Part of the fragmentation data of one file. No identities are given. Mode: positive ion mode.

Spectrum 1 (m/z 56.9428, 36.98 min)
56.9421 100%; 41.0248 2%

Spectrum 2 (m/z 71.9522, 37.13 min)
71.9518 100%; 70.0659 2%; 57.0578 11%; 56.0498 15%; 55.9573 7%
55.9351 16%; 55.0535 5%; 44.1488 1%; 44.0500 72%; 44.0128 6%
42.1475 2%; 42.0336 7%

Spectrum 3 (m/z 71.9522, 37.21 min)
71.9519 100%; 57.0867 1%; 57.0577 9%; 56.0497 6%; 55.9565 19%
55.9349 14%; 44.0498 29%; 42.0353 4%; 40.3148 2%; 40.0237 1%

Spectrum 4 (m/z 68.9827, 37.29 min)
65.9637 100%; 52.9403 80%; 42.0341 76%

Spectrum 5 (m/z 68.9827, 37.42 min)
68.9813 3%; 66.3836 11%; 45.9720 17%; 42.0484 13%; 42.0337 68%
41.0645 3%; 41.0391 100%; 40.4938 24%

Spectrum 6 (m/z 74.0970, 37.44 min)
74.0959 18%; 56.9355 26%; 55.9350 17%; 46.2883 4%; 46.0657 100%
44.0499 29%; 41.9588 39%

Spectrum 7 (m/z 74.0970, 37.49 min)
74.0962 4%; 56.9354 21%; 49.9868 6%; 46.0656 100%; 44.0503 33%
43.0188 5%; 42.0343 16%

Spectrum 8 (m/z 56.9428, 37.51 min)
56.9422 100%; 41.0401 5%

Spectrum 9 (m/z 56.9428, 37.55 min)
57.0529 1%; 56.9646 10%; 56.9424 28%; 56.0500 8%; 55.9766 1%
55.9349 100%

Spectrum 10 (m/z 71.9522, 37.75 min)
71.9522 100%; 57.0566 3%; 56.9344 2%; 56.0504 3%; 55.9582 15%
55.9347 39%; 55.0538 8%; 44.0502 36%; 42.0339 7%; 40.9702 2%
40.0557 1%

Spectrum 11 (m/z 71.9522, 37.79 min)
71.9521 100%; 57.0580 9%; 56.0507 3%; 55.9576 5%; 55.9341 12%
44.0500 31%; 43.9916 1%; 42.0349 6%

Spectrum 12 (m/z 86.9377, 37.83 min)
71.9506 6%; 70.9418 38%; 69.9341 100%; 58.0598 17%; 55.9328 19%
43.0179 15%; 42.9657 6%

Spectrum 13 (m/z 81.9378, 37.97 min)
81.9364 100%; 55.0541 53%; 51.0219 20%; 41.0405 48%

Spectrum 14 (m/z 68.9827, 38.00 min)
68.9841 2%; 42.0338 100%; 40.9690 48%; 40.7592 2%

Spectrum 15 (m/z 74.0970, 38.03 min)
74.0961 19%; 58.0635 5%; 58.0522 3%; 56.9351 23%; 55.9337 2%
49.9871 7%; 46.2574 2%; 46.0658 100%; 45.0341 14%; 44.0497 41%
43.0355 18%; 43.0182 14%; 42.0330 5%; 41.9585 17%

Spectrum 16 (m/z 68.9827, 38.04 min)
65.9647 23%; 63.8641 9%; 56.3846 8%; 56.0485 50%; 42.0332 100%
40.4948 17%

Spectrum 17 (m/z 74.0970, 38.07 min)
74.0965 37%; 56.9350 4%; 56.0503 9%; 46.1039 2%; 46.0656 100%
46.0284 14%; 45.0570 9%; 44.1742 3%; 44.0495 4%; 43.3859 5%
42.9147 8%

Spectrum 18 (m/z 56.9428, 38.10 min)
56.9421 100%; 41.0384 15%

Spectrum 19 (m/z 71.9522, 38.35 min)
71.9515 100%; 57.0577 5%; 56.0492 5%; 55.9571 17%; 55.9339 17%
55.0546 17%; 44.0499 63%; 42.0342 32%; 40.0501 1%

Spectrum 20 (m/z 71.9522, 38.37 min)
71.9522 100%; 61.9879 1%; 57.0561 7%; 56.1862 1%; 55.9573 8%
55.9343 18%; 55.0540 22%; 44.0501 50%; 42.1359 3%; 42.0340 2%
40.1601 3%

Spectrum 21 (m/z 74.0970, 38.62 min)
74.0962 37%; 57.0336 6%; 56.9346 26%; 49.9854 7%; 46.0654 100%
46.0285 5%; 44.9920 6%; 44.0504 32%

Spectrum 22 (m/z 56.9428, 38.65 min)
56.9423 100%; 41.0379 2%

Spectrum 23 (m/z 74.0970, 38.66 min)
74.0965 29%; 56.9349 21%; 55.9342 7%; 49.9886 3%; 46.0654 100%
44.0497 33%; 42.0333 17%

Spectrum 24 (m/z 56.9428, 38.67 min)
57.0540 1%; 56.9648 16%; 56.9424 36%; 56.0498 12%; 55.9346 100%

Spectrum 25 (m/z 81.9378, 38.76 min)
67.0419 70%; 53.0386 25%; 41.0392 100%

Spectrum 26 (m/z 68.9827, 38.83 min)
68.9832 18%; 65.9644 79%; 52.9398 36%; 42.0347 11%; 41.0389 100%

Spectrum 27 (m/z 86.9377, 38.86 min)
86.9355 29%; 70.9979 6%; 70.9426 74%; 69.9336 100%; 58.9408 3%
57.0559 10%; 56.9422 5%; 55.9353 19%; 53.9402 10%; 45.0358 4%
44.9925 13%; 44.0504 58%; 42.9645 4%; 40.9706 44%

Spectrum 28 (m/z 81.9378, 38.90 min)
78.9411 7%; 56.9842 9%; 56.9640 54%; 54.9447 21%; 53.0391 86%
49.9467 43%; 41.0388 100%

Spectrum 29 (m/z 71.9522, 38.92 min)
71.9520 100%; 57.0575 23%; 55.9574 16%; 55.9342 10%; 55.0554 3%
44.0502 30%; 42.0342 17%; 40.0015 1%

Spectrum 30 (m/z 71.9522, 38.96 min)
71.9522 100%; 57.0576 5%; 55.9802 1%; 55.9574 18%; 55.9347 12%
55.1720 1%; 55.0543 5%; 44.0500 31%; 43.9526 9%; 43.0433 7%
42.0332 3%; 40.1782 2%

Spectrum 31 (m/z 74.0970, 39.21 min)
74.0964 38%; 56.9349 41%; 55.9313 3%; 49.9875 7%; 46.3536 2%
46.0659 100%; 45.8493 2%; 44.0502 25%; 42.0338 32%

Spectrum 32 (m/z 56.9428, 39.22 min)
56.9427 100%; 41.0252 3%

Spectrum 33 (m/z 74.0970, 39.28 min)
74.0960 36%; 57.9349 8%; 56.9333 5%; 46.0658 100%; 46.0293 5%
45.0588 8%; 44.0502 45%; 42.0345 13%; 41.9585 5%

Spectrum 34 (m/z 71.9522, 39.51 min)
71.9522 100%; 57.0580 4%; 56.0490 4%; 55.9567 8%; 55.9350 15%
55.0538 4%; 44.0498 9%; 43.9525 2%; 42.0343 7%

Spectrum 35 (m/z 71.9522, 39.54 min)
71.9522 100%; 56.0494 3%; 55.9582 8%; 55.9344 9%; 55.0535 1%
48.2944 1%; 44.0503 34%; 43.0190 3%; 42.0354 9%

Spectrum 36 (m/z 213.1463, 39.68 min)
213.1440 100%; 196.0632 11%; 169.0769 19%; 167.8563 23%; 163.0459 11%
153.8680 35%; 152.8656 46%; 140.8761 11%; 139.1316 9%; 125.0995 12%
113.9949 5%; 113.9628 72%; 101.0202 37%; 97.0481 46%; 95.0830 47%
91.0515 3%; 84.9369 84%; 73.0408 7%

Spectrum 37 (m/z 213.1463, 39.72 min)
213.1463 55%; 195.0763 46%; 187.8758 81%; 184.8594 59%; 182.9307 86%
168.0799 21%; 167.0138 24%; 165.8990 16%; 141.0009 55%; 140.9421 19%
135.0415 83%; 118.9185 20%; 113.0934 28%; 102.9471 100%; 84.9526 17%
84.9367 61%; 67.0557 21%; 43.0541 31%

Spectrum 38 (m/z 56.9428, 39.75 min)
56.9642 6%; 56.9416 19%; 56.9203 1%; 56.0503 14%; 55.9347 100%

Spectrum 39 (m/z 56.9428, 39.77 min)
56.9651 5%; 56.9423 23%; 56.0500 13%; 55.9347 100%

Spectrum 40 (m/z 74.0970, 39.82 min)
74.0962 41%; 57.9361 13%; 56.9346 21%; 49.9874 10%; 46.0657 100%
46.0300 18%; 45.9411 5%; 45.0347 5%; 44.0506 47%; 42.0341 33%

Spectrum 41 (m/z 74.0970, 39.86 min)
74.0963 39%; 56.9341 11%; 56.0508 5%; 54.5792 3%; 49.9872 3%
46.0652 100%; 44.0506 23%; 43.0180 11%

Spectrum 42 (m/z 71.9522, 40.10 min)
71.9517 100%; 57.0578 3%; 55.9836 1%; 55.9571 31%; 55.9344 29%
55.0555 3%; 44.0501 35%; 43.0170 3%; 42.0339 13%; 40.1564 4%

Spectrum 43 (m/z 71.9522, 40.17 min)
71.9525 100%; 69.9359 5%; 57.0561 10%; 56.0489 2%; 55.9576 14%
55.9340 6%; 55.0557 3%; 44.0498 44%; 42.0352 4%

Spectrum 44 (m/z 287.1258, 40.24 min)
287.1236 11%; 239.0881 16%; 214.8014 7%; 210.9147 6%; 210.8733 7%
206.8998 7%; 184.8583 6%; 172.8698 7%; 165.8706 8%; 164.8718 100%
139.8640 8%; 139.0639 8%; 137.9616 8%; 133.9810 10%; 96.9360 7%
93.9752 8%; 84.9391 16%; 51.9405 7%

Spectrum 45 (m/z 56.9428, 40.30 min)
56.9423 100%; 55.0379 4%

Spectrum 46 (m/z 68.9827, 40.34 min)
65.9655 54%; 52.0180 29%; 42.0328 44%; 41.0392 100%

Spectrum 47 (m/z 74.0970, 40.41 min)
74.0965 25%; 56.9350 31%; 56.0571 10%; 49.9874 17%; 46.0656 100%
44.0503 34%; 42.0347 37%

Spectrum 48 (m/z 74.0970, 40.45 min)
74.0967 59%; 58.0665 12%; 56.9350 23%; 46.2338 4%; 46.0653 100%
44.0505 67%; 42.0418 8%; 42.0336 14%

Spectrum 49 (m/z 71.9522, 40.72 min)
71.9517 100%; 70.0635 2%; 57.0578 2%; 55.9565 10%; 55.9341 15%
44.0501 29%; 43.0422 5%

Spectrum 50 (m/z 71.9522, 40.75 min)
71.9519 100%; 57.0581 6%; 55.9564 5%; 55.9345 9%; 55.0530 3%
44.0499 11%; 43.9529 4%; 40.1800 1%

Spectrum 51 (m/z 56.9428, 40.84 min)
56.9425 100%; 55.0368 7%

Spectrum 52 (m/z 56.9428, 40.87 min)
56.9423 100%; 41.0398 5%

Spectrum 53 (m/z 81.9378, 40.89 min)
80.0882 6%; 80.0545 100%; 77.0366 26%; 43.0123 13%

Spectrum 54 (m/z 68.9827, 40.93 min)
65.9645 61%; 42.0334 100%; 41.0385 97%

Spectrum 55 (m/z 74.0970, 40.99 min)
74.0970 29%; 56.9350 29%; 49.9867 6%; 46.5357 2%; 46.4095 4%
46.0924 2%; 46.0654 100%; 44.9917 9%; 44.0506 25%; 41.9593 10%

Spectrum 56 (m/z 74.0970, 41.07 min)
74.0954 36%; 57.9359 7%; 56.9343 13%; 49.9863 2%; 46.0658 100%
45.0525 9%; 44.0500 74%; 42.0335 17%; 41.9572 3%

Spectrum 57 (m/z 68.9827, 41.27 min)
55.9349 100%; 51.0508 2%; 51.0230 69%; 42.0329 22%; 41.0384 94%

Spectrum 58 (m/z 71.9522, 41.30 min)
71.9517 100%; 57.0564 2%; 55.9569 4%; 55.9349 15%; 55.0550 7%
53.0380 1%; 44.0500 32%; 42.0351 19%

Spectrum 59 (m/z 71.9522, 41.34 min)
71.9519 100%; 70.0636 6%; 56.5058 1%; 56.1030 1%; 56.0743 1%
56.0498 10%; 55.9564 2%; 55.9355 10%; 44.0704 1%; 44.0495 20%
42.0354 5%; 40.4681 1%

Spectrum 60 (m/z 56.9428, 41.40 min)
57.0529 1%; 56.9645 6%; 56.9425 32%; 56.0499 12%; 55.9348 100%

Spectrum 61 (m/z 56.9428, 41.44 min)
56.9643 6%; 56.9423 17%; 56.0499 12%; 55.9349 100%

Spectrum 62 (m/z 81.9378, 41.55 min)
79.0517 46%; 55.0788 8%; 55.0541 74%; 54.9718 5%; 54.9471 100%

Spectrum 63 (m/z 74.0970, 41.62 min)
74.0956 8%; 58.0657 11%; 56.9347 23%; 49.9871 12%; 46.0655 100%
44.0502 34%; 42.0339 27%

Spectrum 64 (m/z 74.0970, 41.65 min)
74.0970 32%; 57.0084 4%; 56.9339 5%; 49.9874 25%; 46.6613 3%
46.0660 100%; 44.0489 6%; 42.0351 20%

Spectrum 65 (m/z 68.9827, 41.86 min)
54.6513 16%; 42.0579 3%; 42.0342 100%; 41.0384 37%

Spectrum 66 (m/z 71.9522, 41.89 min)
71.9517 100%; 70.0642 2%; 57.0582 6%; 56.9654 3%; 55.9807 3%
55.9568 18%; 55.9344 12%; 55.0541 8%; 55.0187 3%; 44.0497 46%
43.0531 7%; 42.0343 8%; 40.2983 2%

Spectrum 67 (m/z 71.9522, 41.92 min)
71.9522 100%; 70.0635 5%; 57.0582 8%; 56.0487 6%; 55.9571 15%
55.9349 6%; 55.0543 16%; 44.4043 2%; 44.0498 54%; 42.0336 13%
40.4251 2%

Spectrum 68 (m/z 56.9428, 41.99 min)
56.9421 100%; 41.0385 5%; 41.0270 6%; 40.9715 8%; 40.0177 4%

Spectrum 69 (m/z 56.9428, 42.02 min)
56.9426 100%; 41.0381 4%

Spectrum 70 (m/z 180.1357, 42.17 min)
150.0884 15%; 148.1073 52%; 148.0873 86%; 136.0641 26%; 135.9833 63%
134.9045 47%; 133.9043 51%; 120.9527 73%; 49.9673 5%; 49.9448 100%

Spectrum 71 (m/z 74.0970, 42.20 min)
74.0963 34%; 57.9362 10%; 56.9345 3%; 46.0656 100%; 45.0570 3%
44.0502 17%; 42.0352 12%

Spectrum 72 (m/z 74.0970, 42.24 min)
74.0960 10%; 56.9342 10%; 55.9457 12%; 46.0654 100%; 45.0574 6%
44.2592 2%; 44.0507 31%; 42.0342 17%

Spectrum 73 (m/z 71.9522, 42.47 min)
71.9514 100%; 57.3233 2%; 57.0560 14%; 56.0507 17%; 55.9572 27%
55.9346 28%; 53.2895 1%; 44.0501 59%; 42.0340 4%

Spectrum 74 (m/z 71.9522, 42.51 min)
71.9519 100%; 57.0584 8%; 56.0484 2%; 55.9571 13%; 55.9344 13%
44.0501 32%; 42.0342 15%

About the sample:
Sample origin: Homo sapiens
Instrument: 6545 Q-TOF LC/MS
Dose: 10 uL injection
Study: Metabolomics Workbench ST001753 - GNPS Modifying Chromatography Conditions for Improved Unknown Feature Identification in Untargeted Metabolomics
